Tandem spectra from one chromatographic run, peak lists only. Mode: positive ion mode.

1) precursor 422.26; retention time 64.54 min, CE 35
155.04; 22
205.28; 28
217.25; 12
271.22; 14
313.46; 25
337.38; 100
350.50; 25
386.99; 23
404.65; 26
405.27; 31

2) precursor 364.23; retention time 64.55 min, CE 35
136.97; 23
223.11; 95
250.17; 45
281.04; 16
315.55; 37
318.11; 15
323.31; 64
328.58; 39
345.77; 72
347.04; 100

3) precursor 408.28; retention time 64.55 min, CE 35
263.12; 8
286.97; 22
291.19; 8
337.17; 7
351.37; 7
359.23; 7
366.88; 20
372.57; 19
390.47; 76
391.37; 100

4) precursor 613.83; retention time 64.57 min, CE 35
269.17; 14
425.10; 33
441.31; 16
577.92; 33
605.10; 100

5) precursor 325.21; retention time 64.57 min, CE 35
268.10; 18
269.24; 100
307.17; 16

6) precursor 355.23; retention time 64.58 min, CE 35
285.61; 4
309.38; 7
313.82; 48
319.29; 5
331.66; 6
337.21; 100

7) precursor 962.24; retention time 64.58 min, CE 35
915.81; 100
925.96; 47
943.89; 49

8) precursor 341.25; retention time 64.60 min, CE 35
305.40; 7
323.33; 100

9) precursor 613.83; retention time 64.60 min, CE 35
190.80; 23
427.90; 16
483.31; 62
558.95; 32
569.45; 23
577.27; 38
595.71; 100
604.79; 26

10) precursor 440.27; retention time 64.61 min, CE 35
133.47; 34
241.19; 32
245.16; 26
281.16; 28
311.20; 59
386.96; 40
394.09; 55
404.32; 66
405.10; 28
422.31; 100

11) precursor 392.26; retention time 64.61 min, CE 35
126.95; 37
148.96; 84
150.03; 100
182.97; 44
204.95; 37
261.62; 54
279.49; 39
357.12; 34
374.41; 80
375.47; 43

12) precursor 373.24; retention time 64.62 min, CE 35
201.26; 9
210.88; 9
251.26; 9
279.11; 18
281.23; 10
282.14; 13
297.18; 10
299.09; 10
337.27; 17
355.33; 100

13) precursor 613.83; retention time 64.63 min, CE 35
394.23; 24
523.59; 98
595.48; 100
613.57; 26

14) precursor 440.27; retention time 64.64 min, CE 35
135.14; 100
235.29; 54
259.04; 28
341.77; 24
368.16; 75
379.09; 84
392.01; 31
402.16; 28
422.25; 35
423.19; 35

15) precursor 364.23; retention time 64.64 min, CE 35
156.94; 53
164.98; 33
237.17; 57
248.22; 67
251.25; 45
277.15; 31
323.25; 52
328.54; 53
345.53; 49
346.54; 100

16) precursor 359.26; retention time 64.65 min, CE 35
255.07; 4
265.39; 7
295.30; 4
309.73; 5
315.88; 4
323.32; 13
341.21; 100
342.15; 5

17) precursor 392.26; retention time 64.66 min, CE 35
121.27; 19
138.94; 19
148.91; 100
150.07; 46
157.27; 16
161.09; 16
166.96; 59
366.50; 19
374.45; 27
375.17; 34

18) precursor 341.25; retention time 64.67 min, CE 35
135.10; 4
217.16; 5
323.28; 100

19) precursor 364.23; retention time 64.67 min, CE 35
111.00; 36
129.05; 36
283.20; 35
293.71; 46
297.06; 32
315.28; 36
325.87; 38
328.56; 100
346.41; 100
349.29; 100

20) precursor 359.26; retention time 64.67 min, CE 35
234.70; 13
246.36; 7
251.41; 8
277.03; 6
285.25; 14
318.85; 14
323.34; 13
338.80; 9
341.22; 100
342.09; 10

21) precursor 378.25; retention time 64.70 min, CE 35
144.60; 15
155.09; 11
161.17; 11
207.09; 13
318.27; 17
324.58; 14
336.66; 14
342.85; 72
360.22; 46
361.14; 100

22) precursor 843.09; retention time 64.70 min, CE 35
593.82; 31
597.91; 22
664.79; 45
682.10; 63
699.01; 100
775.05; 26
796.29; 61
806.63; 31

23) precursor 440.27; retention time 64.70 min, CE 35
221.12; 23
319.85; 32
337.26; 22
353.21; 16
375.46; 25
419.80; 32
422.34; 100
426.62; 88

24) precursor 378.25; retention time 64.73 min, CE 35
129.19; 52
164.94; 44
228.97; 47
288.90; 84
329.35; 45
342.76; 100
343.37; 48
360.17; 81
361.26; 65
369.50; 48

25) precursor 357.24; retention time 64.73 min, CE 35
315.79; 6
321.12; 9
339.21; 100

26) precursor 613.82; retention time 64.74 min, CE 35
265.10; 47
297.32; 36
382.88; 39
449.41; 36
464.38; 26
545.32; 28
567.97; 100
577.63; 100
596.24; 44
613.62; 64

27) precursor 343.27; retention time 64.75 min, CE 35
301.42; 8
325.35; 100

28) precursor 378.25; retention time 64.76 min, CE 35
144.92; 48
151.10; 34
172.96; 28
179.38; 29
289.03; 34
294.28; 30
303.13; 43
342.87; 77
359.98; 54
361.15; 100

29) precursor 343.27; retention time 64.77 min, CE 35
325.29; 100

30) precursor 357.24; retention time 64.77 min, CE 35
321.23; 6
339.20; 100

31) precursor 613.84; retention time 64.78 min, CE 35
309.15; 100
313.43; 33
422.99; 49
424.96; 70

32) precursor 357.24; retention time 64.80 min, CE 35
315.99; 5
321.20; 12
339.22; 100

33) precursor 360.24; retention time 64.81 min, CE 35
151.15; 16
175.32; 12
243.24; 20
264.26; 21
271.00; 19
307.37; 17
311.10; 79
324.80; 65
341.97; 100
343.06; 68

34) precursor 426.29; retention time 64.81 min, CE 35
270.00; 96
281.20; 80
296.23; 25
297.13; 59
305.48; 58
332.25; 45
381.30; 26
391.38; 66
408.57; 32
409.41; 100

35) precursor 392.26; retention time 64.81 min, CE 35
149.02; 100
165.21; 58
166.99; 32
237.96; 58
279.85; 96
326.36; 37
341.62; 87
361.14; 55
373.98; 70
374.98; 48

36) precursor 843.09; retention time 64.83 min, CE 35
363.35; 80
399.02; 53
517.27; 100
524.67; 48
824.88; 30
836.86; 76

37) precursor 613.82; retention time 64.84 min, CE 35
428.01; 31
495.83; 24
532.92; 78
539.50; 45
549.65; 21
572.85; 50
577.24; 55
591.10; 21
594.64; 100
604.22; 86

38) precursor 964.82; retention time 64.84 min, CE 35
428.06; 100
451.15; 53
935.76; 42

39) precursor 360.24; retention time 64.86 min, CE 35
217.15; 14
249.19; 9
251.07; 13
275.31; 13
289.10; 18
311.08; 34
324.68; 37
328.89; 12
341.99; 100
342.92; 47

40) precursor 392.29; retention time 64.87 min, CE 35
148.95; 38
155.98; 19
167.03; 28
260.79; 63
278.51; 21
279.85; 79
325.13; 19
343.08; 38
354.19; 23
374.28; 100

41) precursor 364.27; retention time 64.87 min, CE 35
154.98; 17
168.84; 18
259.39; 16
315.26; 17
322.96; 20
326.72; 16
328.30; 49
329.17; 36
346.13; 100
346.90; 26

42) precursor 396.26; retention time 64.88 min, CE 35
124.64; 15
236.91; 6
301.36; 5
351.49; 11
353.88; 8
360.75; 25
364.47; 20
373.42; 10
378.27; 100
379.13; 16

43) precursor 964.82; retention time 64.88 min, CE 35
304.57; 20
337.57; 22
714.79; 47
882.65; 80
928.43; 100
934.15; 52
946.61; 71

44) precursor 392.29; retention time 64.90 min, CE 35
149.06; 100
166.97; 20
168.18; 31
223.23; 26
260.91; 26
279.32; 37
342.94; 32
356.86; 44
372.36; 24
374.20; 79

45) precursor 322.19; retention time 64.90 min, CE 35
126.85; 11
144.97; 10
213.28; 14
248.92; 28
262.06; 16
266.23; 23
298.60; 33
303.89; 100
304.87; 22
313.22; 10

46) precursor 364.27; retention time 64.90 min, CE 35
137.06; 16
152.98; 13
160.95; 25
195.00; 23
297.33; 15
322.69; 24
328.19; 32
329.08; 27
346.43; 100
347.32; 33

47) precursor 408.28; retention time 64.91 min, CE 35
124.96; 10
241.19; 10
253.35; 10
287.23; 11
295.88; 14
337.23; 11
358.26; 22
362.24; 12
373.13; 15
391.12; 100

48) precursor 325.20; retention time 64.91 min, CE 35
268.14; 20
269.18; 100
307.27; 21

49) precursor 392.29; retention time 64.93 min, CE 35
148.99; 100
150.16; 44
167.05; 40
167.80; 23
261.90; 42
278.99; 55
279.91; 98
309.16; 24
342.71; 23
374.83; 65

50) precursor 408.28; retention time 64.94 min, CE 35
124.92; 13
139.24; 9
229.02; 18
234.23; 9
292.07; 13
319.47; 17
326.68; 9
330.14; 19
390.62; 64
391.39; 100

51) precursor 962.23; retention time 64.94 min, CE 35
458.76; 21
691.84; 18
787.92; 36
800.20; 31
866.13; 49
896.67; 35
907.78; 83
926.24; 28
939.44; 100
946.81; 90

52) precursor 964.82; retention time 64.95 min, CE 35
301.70; 38
343.61; 45
646.57; 100
741.29; 49
865.97; 34
903.62; 48
918.31; 79
928.04; 21
951.44; 52
964.84; 64

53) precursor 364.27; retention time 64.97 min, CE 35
110.98; 30
135.20; 16
162.23; 17
222.21; 25
236.30; 21
323.16; 54
328.77; 76
346.00; 72
347.17; 100
355.05; 24

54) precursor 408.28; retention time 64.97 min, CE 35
117.03; 28
311.50; 24
323.21; 21
340.99; 21
364.29; 20
377.44; 22
390.24; 68
391.20; 100
391.81; 36
393.97; 29

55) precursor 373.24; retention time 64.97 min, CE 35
185.90; 27
279.55; 90
281.29; 81
327.17; 100
331.88; 57
337.51; 42
352.17; 69
355.20; 61

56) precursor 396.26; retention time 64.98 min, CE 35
211.83; 5
243.17; 7
267.36; 10
337.63; 6
347.08; 6
349.99; 7
352.08; 17
378.28; 100
379.27; 28
387.90; 6

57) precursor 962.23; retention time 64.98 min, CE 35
720.47; 33
890.52; 50
916.28; 90
943.73; 43
946.80; 100

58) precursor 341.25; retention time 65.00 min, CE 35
109.07; 33
165.21; 8
253.11; 17
257.32; 13
267.00; 6
282.61; 11
295.07; 7
323.12; 100

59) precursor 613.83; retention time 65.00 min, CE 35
204.41; 38
409.35; 61
460.26; 100
566.88; 34
569.49; 73
578.24; 28
595.12; 22

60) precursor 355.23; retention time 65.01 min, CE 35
225.12; 6
260.28; 4
313.75; 46
319.27; 6
331.39; 6
337.23; 100

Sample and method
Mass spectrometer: LTQ-FT (Thermo Fisher Scientific)
Sample: a blank or control run
Project: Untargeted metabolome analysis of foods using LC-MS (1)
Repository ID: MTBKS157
